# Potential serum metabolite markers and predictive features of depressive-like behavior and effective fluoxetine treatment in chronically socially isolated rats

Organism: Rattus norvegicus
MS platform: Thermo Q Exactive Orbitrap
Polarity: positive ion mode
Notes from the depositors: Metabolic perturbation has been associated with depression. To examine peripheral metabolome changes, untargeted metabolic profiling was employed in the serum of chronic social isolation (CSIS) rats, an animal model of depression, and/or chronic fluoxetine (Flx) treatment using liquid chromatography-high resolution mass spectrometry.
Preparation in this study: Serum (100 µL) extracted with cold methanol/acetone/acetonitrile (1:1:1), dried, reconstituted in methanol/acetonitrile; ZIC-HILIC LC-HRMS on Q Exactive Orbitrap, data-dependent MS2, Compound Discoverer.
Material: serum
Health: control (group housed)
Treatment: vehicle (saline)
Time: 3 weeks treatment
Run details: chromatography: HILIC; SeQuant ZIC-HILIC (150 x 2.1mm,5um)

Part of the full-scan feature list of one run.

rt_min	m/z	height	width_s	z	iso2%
15.40	189.134	1.2e6	17	-	-
15.40	203.139	3.9e5	13	-	-
15.40	83.080	5.4e4	30	-	-
15.40	131.089	4.4e4	27	-	-
15.40	154.050	3.3e4	145	-	-
15.40	299.182	3.1e4	99	-	-
15.40	158.154	2.8e4	142	-	-
15.40	518.320	2.3e4	53	-	-
15.40	131.118	2.1e4	20	-	-
15.40	174.081	2.0e4	23	-	-
15.40	178.990	2.0e4	93	-	-
15.45	88.076	9.6e5	152	-	-
15.45	84.081	8.1e5	50	-	-
15.45	90.091	6.7e5	278	-	-
15.45	130.159	5.4e5	23	-	-
15.45	74.060	4.7e5	96	-	-
15.45	83.058	4.3e5	43	-	-
15.45	104.070	3.3e5	53	-	-
15.45	168.076	1.3e5	26	-	-
15.45	256.299	1.2e5	572	-	-
15.45	89.071	5.6e4	205	-	-
15.45	81.047	4.5e4	27	-	-
15.45	121.084	2.1e4	56	-	-
15.45	787.601	2.0e4	50	-	-
15.45	201.102	2.0e4	59	-	-
15.45	368.424	1.9e4	112	-	-
15.45	342.335	1.7e4	26	-	-
15.51	259.139	1.4e5	13	-	-
15.51	223.988	1.0e5	126	-	-
15.51	83.040	6.4e4	152	-	-
15.51	260.196	6.1e4	17	-	-
15.51	209.946	3.0e4	27	-	-
15.51	100.079	2.8e4	56	-	-
15.51	221.092	2.5e4	106	-	-
15.51	201.991	2.2e4	50	-	-
15.51	106.086	2.1e4	116	-	-
15.51	252.078	1.9e4	33	-	-
15.57	288.202	3.3e5	17	-	-
15.57	202.154	1.8e5	13	-	-
15.57	346.208	4.1e4	13	-	-
15.57	130.122	1.9e4	17	-	-
15.57	184.144	1.7e4	20	-	-
15.62	286.175	3.3e5	26	1	-
15.62	393.296	6.4e4	26	-	-
15.62	198.123	3.7e4	17	-	-
15.62	107.967	3.0e4	33	-	-
15.62	80.948	2.9e4	109	-	-
15.62	238.115	2.7e4	102	-	-
15.62	123.091	2.6e4	92	-	-
15.62	183.010	2.6e4	109	-	-
15.62	354.931	2.1e4	56	-	-
15.68	84.057	4.6e5	20	-	-
15.68	304.161	4.0e5	13	-	-
15.68	246.144	3.6e5	16	1	-
15.68	82.048	2.5e5	13	-	-
15.68	196.180	5.3e4	13	-	-
15.68	268.126	3.8e4	13	-	-
15.68	206.073	2.8e4	96	-	-
15.68	145.097	2.0e4	102	-	-
15.68	225.196	2.0e4	76	-	-
15.73	210.121	2.6e5	13	-	-
15.73	170.128	1.3e5	17	-	-
15.73	171.112	8.4e4	17	-	-
15.73	196.105	4.7e4	10	-	-
15.73	190.131	3.3e4	20	-	-
15.73	85.039	2.9e4	119	-	-
15.73	224.065	2.8e4	50	-	-
15.73	388.341	2.4e4	99	-	-
15.73	139.098	2.3e4	96	-	-
15.73	148.060	2.2e4	30	-	-
15.78	164.920	7.5e4	23	-	-
15.78	153.102	5.9e4	20	-	-
15.84	203.139	6.2e5	13	-	-
15.84	142.938	6.4e4	17	-	-
15.84	272.160	5.7e4	27	-	-
15.84	205.154	5.3e4	13	-	-
15.84	232.129	4.1e4	13	-	-
15.84	299.134	3.8e4	13	-	-
15.84	140.107	3.3e4	40	-	-
15.90	204.134	1.5e5	13	-	-
15.90	109.076	1.4e5	20	-	-
15.90	171.089	1.3e5	17	-	-
15.90	205.118	1.1e5	13	-	-
15.90	126.102	6.7e4	17	-	-
15.90	183.965	3.5e4	17	-	-
15.90	115.094	2.6e4	63	-	-
15.90	269.210	2.0e4	17	-	-
15.90	182.081	1.8e4	17	-	-
15.95	276.155	5.0e5	13	1	-
15.95	192.074	4.4e5	13	-	-
15.95	214.056	8.4e4	13	-	-
15.95	211.116	6.8e4	20	-	-
15.95	144.113	5.2e4	17	-	-
15.95	125.986	2.4e4	116	-	-
15.95	128.082	2.4e4	80	-	-
16.01	64.016	9.4e5	27	-	-
16.01	208.180	1.6e5	13	-	-
16.01	150.055	3.5e4	258	-	-
16.01	139.123	2.3e4	70	-	-
16.01	226.164	2.3e4	152	-	-
